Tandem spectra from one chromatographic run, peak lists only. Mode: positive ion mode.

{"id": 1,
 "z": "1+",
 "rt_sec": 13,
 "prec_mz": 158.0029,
 "msms": [[56.9653, 4.1], [58.9539, 4.1], [74.9313, 31.1], [76.9283, 14.4], [78.9973, 5.9], [84.9599, 24.0], [97.0078, 36.6], [99.9799, 4.6], [102.9704, 6.0], [106.9921, 40.7], [117.9906, 41.1], [123.9591, 5.2], [125.0027, 100.0], [128.0194, 6.2], [132.9645, 15.8], [136.0013, 32.4], [141.9699, 25.3], [150.9752, 3.1]]}

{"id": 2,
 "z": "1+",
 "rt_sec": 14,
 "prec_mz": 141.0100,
 "msms": [[58.9538, 33.9], [59.9546, 2.8], [74.9312, 6.0], [76.9282, 1.8], [76.9640, 2.5], [82.0139, 1.4], [84.9599, 10.9], [94.9744, 1.5], [99.9799, 10.5], [100.0244, 11.2], [102.9703, 2.4], [117.9905, 100.0], [118.0348, 3.2], [118.9914, 8.6], [133.9681, 1.3], [136.0012, 73.9], [137.0021, 6.6], [141.0065, 1.5]]}

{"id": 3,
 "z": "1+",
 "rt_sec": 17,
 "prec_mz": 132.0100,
 "msms": [[58.9539, 61.4], [59.9546, 4.5], [74.9312, 21.5], [76.9282, 5.9], [76.9641, 4.0], [84.9599, 4.7], [88.0232, 3.5], [89.9446, 3.5], [90.9160, 4.1], [90.9524, 8.0], [99.9799, 9.7], [100.0244, 9.2], [104.9079, 13.5], [108.9903, 10.2], [117.9906, 100.0], [118.0347, 3.2], [118.9915, 7.8], [127.0008, 9.6]]}

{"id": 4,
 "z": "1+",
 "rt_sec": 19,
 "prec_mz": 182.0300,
 "msms": [[58.9538, 8.1], [74.9312, 73.5], [76.9282, 49.3], [84.9599, 28.2], [99.9799, 9.5], [115.9575, 7.3], [117.9905, 100.0], [118.9915, 7.0], [122.8740, 10.3], [128.0194, 18.1], [133.9681, 15.3], [135.9654, 11.6], [136.0012, 82.5], [137.0021, 7.3], [141.0066, 11.7], [151.9788, 10.5], [153.9758, 7.5], [159.0171, 9.2]]}

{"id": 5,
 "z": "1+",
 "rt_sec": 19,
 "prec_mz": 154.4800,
 "msms": [[56.9653, 9.2], [74.9312, 100.0], [76.9282, 84.1], [100.0245, 19.3], [102.0221, 12.2], [107.0011, 7.3], [115.9576, 21.9], [117.9546, 11.2], [118.0351, 9.6], [121.9852, 23.4], [130.0169, 13.9], [131.0203, 16.7], [133.9682, 39.2], [135.9653, 21.9], [136.0010, 8.1], [139.9956, 21.2], [150.0174, 9.6], [151.9788, 25.1]]}

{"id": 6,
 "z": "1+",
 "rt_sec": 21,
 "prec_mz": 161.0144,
 "msms": [[56.9653, 3.8], [59.0496, 4.3], [60.9510, 8.1], [78.9240, 5.7], [84.9599, 100.0], [88.9527, 4.6], [101.0599, 35.3], [101.9772, 7.0], [102.9704, 23.1], [118.9915, 12.3], [119.9878, 77.4], [120.8783, 5.5], [120.9810, 10.2], [125.9863, 4.7], [128.0193, 7.7], [137.0022, 11.5], [137.9984, 68.1], [143.9970, 10.3]]}

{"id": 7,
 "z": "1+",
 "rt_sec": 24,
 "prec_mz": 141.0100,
 "msms": [[58.9539, 36.0], [59.9546, 3.1], [74.9312, 2.3], [76.9640, 2.3], [80.9481, 1.3], [82.0140, 2.4], [84.9598, 3.0], [94.9743, 1.6], [99.9799, 8.7], [100.0244, 16.3], [105.0034, 2.4], [117.9905, 100.0], [118.0349, 5.7], [118.9914, 8.4], [128.0193, 4.1], [136.0012, 80.6], [137.0021, 7.2], [141.0066, 1.4]]}

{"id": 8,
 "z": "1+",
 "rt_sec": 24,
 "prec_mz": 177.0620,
 "msms": [[56.9654, 4.2], [64.0162, 5.8], [74.9312, 11.8], [76.9282, 37.1], [80.9480, 5.1], [84.9599, 35.7], [102.9704, 7.8], [117.9547, 7.9], [133.9680, 4.1], [135.0152, 9.2], [135.9653, 16.5], [136.0012, 7.7], [136.8834, 4.9], [148.0227, 3.9], [149.0126, 4.9], [153.9758, 12.0], [154.0115, 8.9], [177.0621, 100.0]]}

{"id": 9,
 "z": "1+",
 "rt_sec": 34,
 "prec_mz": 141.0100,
 "msms": [[58.9539, 33.9], [59.9546, 3.1], [74.9313, 1.5], [76.9640, 2.3], [82.0138, 1.6], [84.9599, 3.1], [94.9745, 1.7], [97.0650, 1.4], [99.9799, 9.0], [100.0245, 12.8], [113.9638, 3.4], [116.9662, 2.3], [117.9906, 100.0], [118.0350, 4.5], [118.9914, 8.2], [131.9744, 1.4], [136.0012, 78.4], [137.0021, 7.9]]}

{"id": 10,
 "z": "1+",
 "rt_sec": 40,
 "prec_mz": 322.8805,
 "msms": [[56.9653, 36.7], [74.9759, 5.8], [80.9480, 100.0], [82.9450, 58.3], [84.9597, 7.0], [97.9914, 97.8], [116.0020, 72.2], [154.0478, 4.7], [179.1775, 5.1], [212.8704, 10.1], [230.8811, 50.0], [243.9084, 13.0], [248.8910, 33.6], [276.8284, 7.9]]}

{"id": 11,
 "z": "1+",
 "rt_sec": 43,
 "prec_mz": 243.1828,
 "msms": [[56.9653, 9.1], [57.0704, 4.6], [74.9312, 37.6], [84.9600, 26.0], [97.9916, 9.6], [102.0914, 41.7], [116.0019, 5.5], [123.1171, 19.4], [184.8316, 28.6], [193.1389, 36.6], [196.9015, 4.5], [202.1079, 11.8], [202.8418, 34.2], [214.9129, 4.9], [220.8527, 69.8], [224.8966, 17.8], [238.8633, 100.0], [243.1829, 16.5]]}

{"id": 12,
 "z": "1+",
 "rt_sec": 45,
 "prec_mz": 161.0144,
 "msms": [[60.9510, 5.1], [69.0705, 3.0], [76.9286, 3.2], [78.9241, 9.7], [84.9599, 100.0], [101.9776, 4.3], [102.9704, 24.5], [113.9636, 6.8], [118.9914, 11.1], [119.9877, 60.2], [120.8784, 3.1], [120.9811, 9.0], [125.9869, 3.8], [131.9751, 3.9], [136.0019, 2.7], [137.0022, 7.9], [137.9983, 57.6], [143.9971, 11.4]]}

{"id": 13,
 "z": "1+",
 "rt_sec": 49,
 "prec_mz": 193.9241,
 "msms": [[58.0657, 34.0], [59.0734, 1.0], [74.9314, 5.3], [76.9283, 1.3], [80.9482, 5.6], [82.9453, 4.3], [84.9599, 17.4], [102.9704, 4.5], [104.9680, 1.1], [107.0495, 4.4], [122.9787, 1.3], [130.0175, 2.4], [134.8867, 9.8], [135.0443, 100.0], [152.8974, 8.8], [170.9078, 3.6]]}

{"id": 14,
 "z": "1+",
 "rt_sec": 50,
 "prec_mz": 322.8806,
 "msms": [[56.9653, 42.9], [74.9760, 5.3], [80.9481, 74.5], [82.9454, 31.3], [96.0691, 5.8], [97.9915, 100.0], [102.0550, 5.2], [102.0618, 5.2], [116.0023, 68.1], [131.8911, 6.7], [134.0125, 6.8], [172.9434, 5.8], [179.9646, 6.7], [208.0092, 6.2], [211.9256, 5.9], [230.8804, 10.1], [243.9086, 25.3], [261.9194, 11.9]]}

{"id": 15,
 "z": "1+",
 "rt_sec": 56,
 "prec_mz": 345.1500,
 "msms": [[102.0915, 6.7], [190.0481, 9.0], [208.0589, 24.0], [209.0610, 3.3], [214.1040, 24.1], [230.8814, 4.7], [232.0701, 14.0], [232.1146, 19.7], [250.0807, 30.0], [267.1554, 29.4], [268.1580, 6.0], [285.1214, 38.1], [285.1661, 32.7], [286.1237, 6.6], [286.1680, 4.7], [303.1319, 100.0], [304.1340, 20.1], [305.1292, 7.7]]}

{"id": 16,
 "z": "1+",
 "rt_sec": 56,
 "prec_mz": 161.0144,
 "msms": [[60.9509, 6.9], [76.9283, 4.1], [78.9240, 12.8], [84.9599, 100.0], [101.9770, 7.5], [102.9705, 24.4], [113.9638, 12.5], [117.0386, 3.9], [118.9915, 10.9], [119.9879, 72.4], [120.9810, 11.7], [125.9865, 5.1], [131.9746, 5.0], [137.0026, 12.0], [137.9874, 9.9], [137.9982, 72.7], [138.9861, 4.1], [143.9973, 11.1]]}

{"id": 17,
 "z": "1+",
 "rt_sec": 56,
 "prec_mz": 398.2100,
 "msms": [[172.0358, 1.1], [190.0480, 5.0], [208.0588, 14.2], [209.0607, 1.3], [267.1553, 26.3], [268.1572, 3.5], [285.1213, 40.2], [285.1658, 26.0], [286.1233, 5.4], [286.1677, 3.2], [303.1318, 100.0], [304.1337, 14.3], [326.1480, 1.6], [398.2069, 1.3]]}

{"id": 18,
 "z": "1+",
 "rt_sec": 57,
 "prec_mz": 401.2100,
 "msms": [[192.0453, 6.0], [210.0560, 15.4], [211.0579, 4.0], [267.1552, 16.8], [268.1574, 9.3], [269.1534, 10.9], [270.1573, 2.2], [285.1658, 17.2], [286.1682, 10.3], [287.1187, 38.5], [287.1641, 11.3], [288.1208, 15.5], [288.1667, 2.1], [289.1161, 3.7], [304.1338, 3.5], [305.1292, 100.0], [306.1313, 41.4], [307.1276, 10.0]]}

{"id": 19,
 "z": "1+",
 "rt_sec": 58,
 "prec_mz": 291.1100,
 "msms": [[80.9484, 12.1], [84.9598, 16.2], [190.0486, 7.4], [208.0587, 41.1], [209.0610, 5.9], [213.1088, 19.8], [214.1040, 96.8], [215.1054, 6.6], [231.0751, 16.1], [231.1184, 22.7], [232.0700, 46.8], [232.1146, 67.4], [233.0723, 6.4], [233.1177, 6.7], [244.9038, 6.6], [249.0854, 25.9], [250.0805, 100.0], [251.0828, 19.2]]}

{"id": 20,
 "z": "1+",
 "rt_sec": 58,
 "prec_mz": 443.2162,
 "msms": [[55.0654, 2.4], [80.9483, 5.4], [86.0400, 3.0], [152.1775, 3.5], [179.9845, 3.2], [217.0486, 16.0], [235.0596, 11.1], [236.1133, 29.7], [254.1241, 100.0], [254.1496, 4.9], [255.1263, 10.3], [330.1342, 3.7]]}

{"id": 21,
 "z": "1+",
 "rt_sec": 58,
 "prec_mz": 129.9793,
 "msms": [[60.9582, 9.7], [74.9313, 5.1], [84.9599, 12.9], [87.0042, 13.8], [88.9527, 100.0], [88.9903, 4.4], [101.0252, 7.9], [102.0220, 17.7], [106.0042, 7.3], [106.9633, 27.5], [107.0009, 18.5], [107.0578, 5.1], [107.9505, 4.4], [113.9642, 4.3], [118.0468, 3.8], [120.0325, 5.8], [124.9740, 12.6], [125.9613, 5.9]]}

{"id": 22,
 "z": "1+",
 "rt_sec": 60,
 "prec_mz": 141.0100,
 "msms": [[58.9539, 31.6], [72.0812, 5.0], [72.9374, 3.8], [90.9479, 3.1], [95.0856, 9.0], [97.0650, 4.1], [99.0805, 8.0], [99.9798, 8.6], [100.0245, 17.0], [113.9638, 10.3], [116.9661, 7.6], [117.9906, 100.0], [118.0351, 5.8], [118.9915, 7.9], [123.0805, 6.8], [131.9745, 4.4], [136.0013, 79.1], [137.0022, 7.7]]}

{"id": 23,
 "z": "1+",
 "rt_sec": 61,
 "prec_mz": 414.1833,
 "msms": [[80.9482, 2.5], [87.9554, 2.1], [91.9906, 1.7], [122.8445, 2.2], [170.0494, 3.7], [188.0147, 3.2], [188.0598, 19.6], [206.0257, 65.7], [206.0704, 3.8], [222.9013, 2.4], [224.0365, 100.0], [240.9095, 2.5], [242.0462, 3.3], [265.1225, 3.6], [283.1328, 41.9], [301.0986, 98.7], [302.1031, 3.5], [319.1096, 86.9]]}

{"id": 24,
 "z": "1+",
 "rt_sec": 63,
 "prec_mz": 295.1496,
 "msms": [[74.9310, 9.4], [80.9481, 8.8], [84.9598, 30.4], [132.9034, 8.7], [164.0933, 12.1], [190.0927, 8.3], [194.9252, 11.8], [200.0771, 100.0], [212.8709, 23.5], [218.0881, 35.1], [230.8817, 92.0], [232.1146, 8.8], [248.8915, 48.7], [252.0779, 11.3], [253.0799, 11.7], [267.1549, 8.7], [285.1650, 10.4], [295.1502, 43.0]]}

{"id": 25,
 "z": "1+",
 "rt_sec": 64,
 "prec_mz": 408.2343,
 "msms": [[76.0563, 3.5], [80.9481, 14.7], [176.9384, 7.4], [192.9351, 3.8], [200.0768, 65.8], [212.8709, 5.3], [218.0880, 16.9], [232.8786, 6.2], [285.1649, 4.6], [295.1504, 100.0], [296.1526, 7.0], [313.1607, 5.1], [362.7876, 19.4]]}

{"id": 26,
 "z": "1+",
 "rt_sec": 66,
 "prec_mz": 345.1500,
 "msms": [[80.9482, 16.6], [96.9574, 12.2], [102.0915, 100.0], [123.1169, 21.1], [208.0587, 26.1], [212.8708, 6.5], [214.1037, 25.2], [230.8817, 36.2], [232.0699, 20.0], [232.1143, 15.0], [248.8921, 18.2], [250.0812, 27.8], [267.1554, 32.4], [268.1581, 5.5], [285.1211, 43.8], [285.1656, 35.8], [303.1318, 97.1], [304.1350, 18.3]]}

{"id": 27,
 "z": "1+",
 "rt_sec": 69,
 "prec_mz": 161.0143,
 "msms": [[60.9510, 7.1], [69.0705, 4.0], [76.9285, 4.2], [78.9241, 12.4], [84.9599, 100.0], [101.9773, 7.7], [102.9704, 24.0], [113.9639, 11.3], [114.9712, 5.0], [118.9917, 11.3], [119.9878, 70.3], [120.9811, 9.1], [125.9865, 3.9], [131.9746, 4.6], [137.0025, 12.1], [137.9872, 8.1], [137.9982, 63.9], [143.9971, 13.3]]}

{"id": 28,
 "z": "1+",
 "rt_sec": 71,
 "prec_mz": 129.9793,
 "msms": [[56.9654, 3.4], [60.9581, 8.6], [71.0495, 8.3], [74.9312, 6.7], [84.9599, 12.8], [87.0042, 25.3], [88.9527, 100.0], [88.9903, 3.2], [101.0251, 5.3], [102.0221, 15.9], [106.0041, 6.6], [106.9633, 25.0], [107.0010, 14.5], [107.9506, 4.8], [113.9639, 7.0], [120.0327, 6.0], [124.9739, 12.7], [125.9612, 6.2]]}

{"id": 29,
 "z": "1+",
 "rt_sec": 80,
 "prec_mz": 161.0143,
 "msms": [[60.9511, 6.6], [69.0704, 5.6], [76.9283, 5.0], [78.9241, 15.2], [84.9599, 100.0], [101.9771, 6.9], [102.9705, 23.7], [113.9636, 6.3], [114.9709, 4.2], [118.9915, 12.4], [119.9879, 78.0], [120.9810, 10.9], [125.9863, 6.9], [137.0025, 9.1], [137.9873, 11.5], [137.9982, 66.1], [143.9972, 12.9], [161.0148, 3.3]]}

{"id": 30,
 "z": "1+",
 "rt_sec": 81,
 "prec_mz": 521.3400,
 "msms": [[71.0665, 4.1], [95.8647, 4.2], [99.0430, 4.6], [102.0916, 79.2], [128.1065, 4.3], [184.1696, 19.6], [224.9181, 4.8], [434.4891, 4.5], [485.3591, 100.0], [486.3571, 6.1]]}

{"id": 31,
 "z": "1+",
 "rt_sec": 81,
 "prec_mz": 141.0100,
 "msms": [[56.9653, 3.6], [58.9539, 34.6], [72.9374, 3.5], [81.0702, 3.6], [82.0141, 2.6], [84.9599, 4.6], [90.9479, 2.6], [95.0855, 3.9], [99.9799, 8.2], [100.0244, 22.6], [113.9639, 9.5], [116.9662, 7.1], [117.9906, 100.0], [118.0350, 7.6], [118.9914, 8.9], [131.9743, 4.4], [136.0013, 90.8], [137.0023, 7.8]]}

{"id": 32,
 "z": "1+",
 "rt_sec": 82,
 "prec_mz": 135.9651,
 "msms": [[58.9540, 1.1], [73.0652, 1.5], [74.9313, 16.7], [76.9283, 100.0], [78.9243, 3.3], [84.9598, 3.9], [91.0544, 3.1], [94.9385, 2.0], [107.0857, 4.6], [115.9577, 1.0], [117.9545, 2.8], [117.9906, 9.7], [133.9680, 2.5], [135.9651, 6.2]]}

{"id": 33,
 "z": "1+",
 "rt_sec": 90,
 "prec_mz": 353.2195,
 "msms": [[80.9482, 31.6], [82.9452, 15.6], [122.0065, 4.2], [124.0872, 14.8], [148.0872, 21.0], [196.0720, 39.0], [197.0752, 4.0], [213.0985, 13.9], [230.1401, 100.0], [231.1432, 5.8], [232.8765, 5.0], [234.8751, 4.0], [253.1298, 38.9], [253.8048, 3.3], [262.2836, 3.6], [329.9609, 3.2], [348.8053, 3.8], [353.2189, 45.1]]}

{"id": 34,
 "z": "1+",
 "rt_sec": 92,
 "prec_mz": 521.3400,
 "msms": [[81.0703, 1.0], [84.0810, 2.7], [102.0915, 77.0], [103.0948, 2.1], [123.1170, 6.5], [128.1074, 3.8], [184.1700, 13.6], [202.1080, 1.2], [302.1964, 11.8], [385.2682, 1.2], [485.3591, 100.0], [486.3622, 11.2]]}

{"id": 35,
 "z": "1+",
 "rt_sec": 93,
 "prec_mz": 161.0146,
 "msms": [[60.9510, 8.2], [69.0704, 7.0], [76.9282, 5.7], [78.9241, 25.7], [84.9599, 100.0], [101.9773, 7.5], [102.9705, 21.8], [113.9633, 9.0], [114.9710, 4.6], [118.9917, 13.7], [119.9879, 89.6], [120.8783, 4.7], [120.9810, 12.5], [125.9868, 6.2], [137.0021, 13.2], [137.9873, 10.0], [137.9982, 79.0], [143.9971, 10.9]]}

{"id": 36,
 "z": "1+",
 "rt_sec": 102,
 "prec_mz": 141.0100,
 "msms": [[56.9653, 3.8], [58.9539, 34.0], [72.9376, 2.3], [74.9311, 4.6], [82.0141, 2.6], [84.9598, 6.8], [95.0857, 3.5], [97.0649, 6.8], [99.9800, 8.4], [100.0245, 27.0], [113.9638, 8.6], [116.9661, 6.9], [117.9906, 100.0], [118.0350, 9.5], [118.9914, 9.3], [131.9745, 3.8], [136.0013, 85.3], [137.0023, 8.1]]}

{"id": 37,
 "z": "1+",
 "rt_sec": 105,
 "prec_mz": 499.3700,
 "msms": [[58.8999, 2.3], [80.9484, 3.9], [102.0915, 23.0], [107.0071, 2.9], [116.1071, 100.0], [123.1170, 9.9], [142.1226, 3.4], [171.1329, 2.6], [184.1697, 20.4], [202.1072, 4.2], [276.8195, 3.1], [302.1961, 4.4], [374.7904, 2.7], [404.9829, 2.8], [478.2130, 3.0], [499.3744, 54.7]]}

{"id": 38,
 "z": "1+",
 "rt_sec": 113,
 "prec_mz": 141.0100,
 "msms": [[56.9652, 4.9], [58.9538, 32.6], [59.9547, 3.0], [74.9313, 3.5], [82.0138, 3.4], [84.9598, 6.1], [95.0855, 4.1], [99.9799, 7.3], [100.0244, 23.0], [113.9637, 5.5], [116.9657, 5.9], [117.9905, 100.0], [118.0349, 8.6], [118.0463, 5.5], [118.9915, 7.5], [131.9745, 4.1], [136.0011, 82.8], [137.0019, 7.2]]}

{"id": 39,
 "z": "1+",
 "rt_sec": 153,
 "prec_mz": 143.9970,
 "msms": [[56.9653, 14.0], [59.0609, 1.5], [60.0450, 1.6], [70.0130, 12.9], [79.0182, 85.0], [81.0146, 2.1], [84.9599, 100.0], [85.0398, 4.8], [88.0233, 49.2], [97.0285, 1.6], [97.1011, 1.4], [102.9704, 24.4], [119.9878, 1.7], [120.9810, 9.8], [121.9663, 4.0], [122.0194, 15.0], [137.9985, 1.5], [143.9970, 1.5]]}

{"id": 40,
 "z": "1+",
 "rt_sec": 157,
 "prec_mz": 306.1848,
 "msms": [[80.9481, 16.6], [84.9284, 2.9], [120.0810, 4.5], [159.8151, 3.9], [169.0185, 3.2], [177.8065, 3.2], [283.7199, 3.4], [306.1845, 100.0]]}

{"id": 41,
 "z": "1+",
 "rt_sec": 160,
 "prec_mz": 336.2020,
 "msms": [[69.0340, 100.0], [80.9482, 59.0], [87.0439, 48.8], [101.0601, 67.1], [119.0708, 83.2], [155.0698, 49.2], [205.1068, 63.0], [318.1814, 45.1]]}

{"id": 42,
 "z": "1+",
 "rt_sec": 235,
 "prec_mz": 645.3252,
 "msms": [[55.0549, 2.2], [69.0702, 4.7], [80.9482, 1.9], [81.0703, 8.7], [83.0858, 4.6], [84.0196, 1.8], [98.9840, 6.2], [121.1015, 3.5], [135.1172, 3.5], [155.0110, 15.9], [173.0210, 2.5], [221.9740, 2.1], [287.9437, 2.3], [311.2576, 100.0], [312.2609, 10.9], [447.2515, 8.9], [581.6641, 2.1]]}

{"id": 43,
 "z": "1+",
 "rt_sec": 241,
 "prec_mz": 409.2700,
 "msms": [[56.0501, 3.1], [80.9479, 11.6], [81.0703, 2.8], [82.9452, 2.4], [93.0703, 1.7], [95.0857, 3.4], [100.0760, 1.8], [109.1015, 1.8], [135.8538, 1.7], [138.0224, 22.2], [138.1278, 2.2], [156.0327, 100.0], [156.1385, 3.3], [157.0367, 2.6], [170.1706, 1.6], [261.0281, 1.7], [392.2472, 3.2], [409.2751, 3.5]]}

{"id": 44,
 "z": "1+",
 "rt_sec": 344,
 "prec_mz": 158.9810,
 "msms": [[55.9350, 2.0], [59.0609, 7.4], [64.0162, 2.3], [73.0289, 2.2], [73.0765, 2.9], [74.9313, 7.0], [76.9282, 100.0], [84.9596, 2.0], [85.0398, 1.9], [99.0552, 3.1], [99.0805, 3.9], [99.0916, 2.2], [100.0758, 8.9], [102.0914, 12.5], [117.9541, 2.8], [135.9654, 9.8], [136.0011, 4.1], [153.9761, 7.0]]}

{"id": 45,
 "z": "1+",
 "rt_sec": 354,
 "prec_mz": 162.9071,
 "msms": [[80.9480, 3.0], [81.0450, 3.0], [98.0003, 4.5], [110.0244, 2.1], [113.9635, 2.8], [118.0348, 1.8], [118.0470, 2.1], [121.0163, 87.1], [121.0763, 4.3], [122.0004, 3.0], [122.0714, 15.3], [122.0842, 2.9], [123.0795, 2.8], [135.0918, 4.2], [139.0269, 100.0], [140.0822, 4.4], [145.0762, 2.5], [162.9068, 3.0]]}

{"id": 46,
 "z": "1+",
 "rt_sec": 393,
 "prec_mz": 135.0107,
 "msms": [[54.0342, 1.3], [62.0243, 3.1], [71.0294, 100.0], [72.0282, 3.1], [80.0347, 23.7], [83.0378, 12.5], [90.0006, 2.0], [91.0006, 29.7], [91.0094, 4.8], [94.0452, 6.0], [99.0058, 1.4], [100.0059, 19.4], [100.0145, 11.1], [102.0105, 3.0], [118.0348, 1.3], [121.9571, 7.5]]}

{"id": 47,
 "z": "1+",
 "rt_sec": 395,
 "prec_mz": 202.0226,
 "msms": [[64.0164, 7.1], [80.9480, 10.4], [82.9450, 7.4], [114.9564, 7.5], [128.1434, 22.9], [137.9982, 29.5], [156.0083, 37.0], [160.9966, 19.1], [169.8808, 4.5], [179.0073, 100.0]]}

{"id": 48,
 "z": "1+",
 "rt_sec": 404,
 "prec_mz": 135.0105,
 "msms": [[62.0243, 1.4], [71.0294, 100.0], [72.0284, 2.5], [74.0324, 1.2], [80.0346, 24.5], [83.0380, 14.7], [90.0009, 6.8], [91.0006, 24.2], [92.0440, 1.4], [94.0453, 5.6], [99.0060, 1.9], [100.0060, 16.9], [100.0145, 7.9], [100.0244, 2.3], [102.0106, 1.4], [109.0111, 1.3], [118.0346, 1.5], [121.9569, 5.3]]}

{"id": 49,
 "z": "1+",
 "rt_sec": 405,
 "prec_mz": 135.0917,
 "msms": [[62.0244, 1.9], [71.0295, 100.0], [72.0283, 8.7], [80.0347, 21.5], [81.0332, 2.2], [81.9957, 1.5], [83.0382, 13.4], [91.0006, 39.5], [91.0095, 5.5], [92.0428, 1.7], [94.0452, 5.9], [100.0060, 22.9], [100.0147, 5.3], [103.0111, 1.7], [107.0869, 1.5], [119.9911, 1.5], [121.9569, 7.3], [135.0919, 26.3]]}

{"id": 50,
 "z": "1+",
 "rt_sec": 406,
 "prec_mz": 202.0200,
 "msms": [[60.0448, 3.5], [80.9482, 25.0], [82.9451, 28.8], [98.9854, 3.7], [114.9568, 3.7], [128.1432, 6.7], [137.9981, 33.7], [154.0126, 4.1], [156.0089, 33.4], [160.9963, 22.9], [162.0428, 6.6], [179.0073, 100.0]]}

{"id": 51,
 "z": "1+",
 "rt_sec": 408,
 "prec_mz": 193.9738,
 "msms": [[69.0703, 4.5], [80.9482, 9.3], [89.1235, 3.4], [92.0273, 3.4], [102.0222, 6.6], [120.0327, 3.6], [126.0668, 8.7], [128.0195, 19.8], [129.0205, 49.0], [130.0168, 100.0], [135.1167, 5.5], [136.0874, 4.8], [147.0314, 4.7], [148.0276, 17.5], [152.0822, 18.4], [152.1180, 4.5], [170.9580, 5.3], [176.0814, 4.0]]}

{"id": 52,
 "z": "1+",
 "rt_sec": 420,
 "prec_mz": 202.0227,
 "msms": [[80.9481, 39.1], [82.9452, 28.6], [100.9909, 4.4], [114.9566, 7.1], [128.1434, 5.1], [132.9669, 4.7], [136.9963, 7.3], [137.9986, 35.8], [145.9174, 4.2], [155.0140, 4.1], [156.0094, 44.6], [160.0874, 7.0], [160.9967, 24.2], [161.0152, 6.0], [161.0826, 4.4], [178.9594, 4.6], [179.0072, 100.0], [202.0225, 4.8]]}

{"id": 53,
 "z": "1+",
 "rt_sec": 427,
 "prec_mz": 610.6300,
 "msms": [[80.9482, 15.8], [82.9450, 3.9], [139.9031, 4.0], [161.1177, 4.5], [232.8012, 4.0], [281.2944, 44.0], [282.2786, 100.0], [283.2829, 7.7], [299.3059, 22.7], [309.3261, 35.3], [310.3092, 96.7], [311.3131, 4.6], [327.3373, 20.5], [382.6669, 3.9], [533.7355, 3.7], [565.5669, 31.9]]}

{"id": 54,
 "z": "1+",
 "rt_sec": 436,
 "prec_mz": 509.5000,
 "msms": [[80.9480, 19.6], [82.9453, 5.4], [86.9898, 4.1], [216.9899, 4.6], [226.2168, 5.2], [253.2636, 22.8], [254.2480, 81.2], [271.2746, 18.4], [281.2947, 26.7], [282.2786, 100.0], [299.3053, 18.1]]}

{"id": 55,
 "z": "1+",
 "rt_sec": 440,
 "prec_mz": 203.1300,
 "msms": [[56.9655, 5.1], [80.9483, 46.0], [82.9453, 49.3], [121.0164, 9.2], [139.0262, 8.1], [162.0432, 100.0], [162.1024, 11.7], [162.2125, 7.1], [181.0045, 12.9], [186.1035, 8.9], [203.1300, 81.3]]}

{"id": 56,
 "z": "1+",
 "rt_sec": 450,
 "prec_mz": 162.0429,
 "msms": [[56.9653, 3.0], [60.0450, 2.2], [80.0497, 2.4], [81.0448, 2.2], [90.9766, 8.1], [94.0652, 2.8], [95.0602, 2.4], [98.0002, 3.7], [119.0600, 2.2], [121.0164, 87.9], [121.0764, 3.3], [122.0717, 13.8], [122.0839, 10.5], [135.0920, 3.4], [139.0269, 91.3], [145.0756, 3.2], [147.0786, 2.1], [162.0431, 100.0]]}

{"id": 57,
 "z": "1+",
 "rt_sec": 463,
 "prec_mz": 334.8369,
 "msms": [[80.9481, 100.0], [82.9452, 52.3], [90.9768, 32.8], [147.1687, 3.9], [147.8144, 3.7], [165.1385, 4.0]]}

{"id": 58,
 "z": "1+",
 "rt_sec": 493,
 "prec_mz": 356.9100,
 "msms": [[80.9479, 18.7], [82.9453, 4.7], [84.9600, 11.7], [90.9767, 100.0], [214.9175, 2.6], [216.9507, 4.7], [219.8688, 2.6], [220.9350, 74.5], [232.9289, 19.6], [240.9104, 6.1], [250.9001, 2.5], [250.9397, 9.8], [268.9124, 2.8], [288.9219, 29.7], [308.9001, 7.7], [309.9001, 34.2], [310.8992, 20.9], [332.9167, 7.0]]}

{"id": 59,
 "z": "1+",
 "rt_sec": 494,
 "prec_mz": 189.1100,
 "msms": [[56.9654, 8.1], [84.9598, 26.4], [88.9527, 13.1], [97.9916, 7.5], [102.9704, 6.3], [116.0020, 5.7], [118.9494, 32.0], [119.9574, 21.3], [119.9759, 6.5], [120.9651, 53.1], [121.9730, 100.0], [136.9601, 22.5], [137.9680, 8.3], [143.9810, 8.9], [148.0869, 8.5], [165.9630, 17.4], [172.0870, 7.8], [189.1137, 69.1]]}

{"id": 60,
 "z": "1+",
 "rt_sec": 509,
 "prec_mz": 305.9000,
 "msms": [[84.9598, 100.0], [102.9704, 20.7], [113.9641, 19.3], [141.9589, 18.6], [159.9694, 22.8], [197.8916, 28.7], [208.8831, 28.9], [215.9014, 18.2], [226.8933, 46.3], [235.8708, 17.6], [236.8777, 17.3], [240.8686, 20.6], [253.8810, 88.3], [254.8868, 26.6], [258.8799, 50.1], [264.8726, 51.5], [276.8951, 11.0], [282.8830, 38.5]]}

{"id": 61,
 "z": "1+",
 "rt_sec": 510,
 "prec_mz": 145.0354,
 "msms": [[56.9653, 3.7], [62.9295, 2.9], [84.9599, 100.0], [85.0399, 1.1], [85.9632, 2.9], [86.9558, 1.0], [97.0077, 3.8], [100.1120, 1.2], [102.9704, 24.3], [103.9557, 1.7], [116.9720, 1.6], [118.9675, 2.0], [120.9809, 10.9], [121.9663, 15.5], [122.0194, 45.4], [125.9864, 1.4], [145.0355, 1.0]]}

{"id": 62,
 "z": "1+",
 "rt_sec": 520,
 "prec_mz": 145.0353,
 "msms": [[56.9653, 3.5], [62.9295, 1.6], [84.9599, 100.0], [85.0396, 1.4], [85.9631, 2.8], [86.9558, 1.3], [97.0077, 3.8], [99.0443, 1.5], [100.1121, 1.6], [102.9703, 24.9], [104.0086, 1.0], [116.9722, 1.6], [118.9675, 1.8], [120.9809, 10.8], [121.9662, 8.3], [122.0193, 47.1], [138.9912, 1.2], [145.0355, 1.1]]}

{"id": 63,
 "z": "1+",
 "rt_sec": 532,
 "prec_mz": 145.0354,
 "msms": [[56.9653, 3.5], [62.9294, 1.0], [84.9599, 100.0], [85.9632, 3.0], [86.9558, 1.2], [97.0078, 2.2], [97.0283, 1.3], [99.0440, 2.6], [102.9704, 25.2], [116.9724, 1.3], [118.9675, 1.5], [120.9809, 9.9], [121.9662, 4.9], [122.0193, 33.7], [125.9863, 1.3]]}

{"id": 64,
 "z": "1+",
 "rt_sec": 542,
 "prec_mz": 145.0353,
 "msms": [[56.9652, 2.8], [84.9598, 100.0], [85.0399, 1.3], [85.9632, 2.8], [97.0077, 3.3], [99.0441, 3.1], [100.1120, 1.3], [102.9703, 24.7], [118.9677, 1.6], [120.9809, 11.8], [121.9663, 4.3], [122.0194, 47.0], [125.9865, 1.0]]}

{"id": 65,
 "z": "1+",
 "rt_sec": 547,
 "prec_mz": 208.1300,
 "msms": [[58.0655, 4.0], [80.9480, 15.3], [82.9450, 2.7], [84.9598, 100.0], [87.0439, 3.3], [102.9702, 15.1], [107.0490, 3.7], [120.9808, 4.4], [125.9865, 15.7], [143.9970, 46.5], [149.0597, 48.6], [149.9406, 7.0], [150.0653, 3.2], [162.0073, 3.9], [184.9096, 17.7], [184.9535, 3.9], [203.9377, 3.4], [208.1335, 39.9]]}

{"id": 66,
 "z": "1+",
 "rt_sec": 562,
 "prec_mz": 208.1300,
 "msms": [[60.0815, 2.4], [80.9481, 13.6], [82.9449, 2.5], [84.9599, 100.0], [102.9704, 23.7], [103.9693, 2.2], [114.1231, 1.8], [120.9811, 3.9], [125.9864, 16.8], [131.9300, 2.4], [143.9969, 42.5], [149.0601, 28.5], [149.9405, 7.5], [162.0076, 2.5], [184.9094, 13.7], [184.9679, 2.0], [203.9391, 3.6], [208.1326, 15.5]]}

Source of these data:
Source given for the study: environmental samples
Instrument: Q Exactive
Preparation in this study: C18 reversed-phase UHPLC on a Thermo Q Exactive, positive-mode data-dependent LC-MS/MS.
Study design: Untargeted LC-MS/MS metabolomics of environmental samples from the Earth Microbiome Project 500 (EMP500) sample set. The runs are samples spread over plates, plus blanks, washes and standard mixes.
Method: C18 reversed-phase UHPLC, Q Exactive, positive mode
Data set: EMP 500 Metabolomics
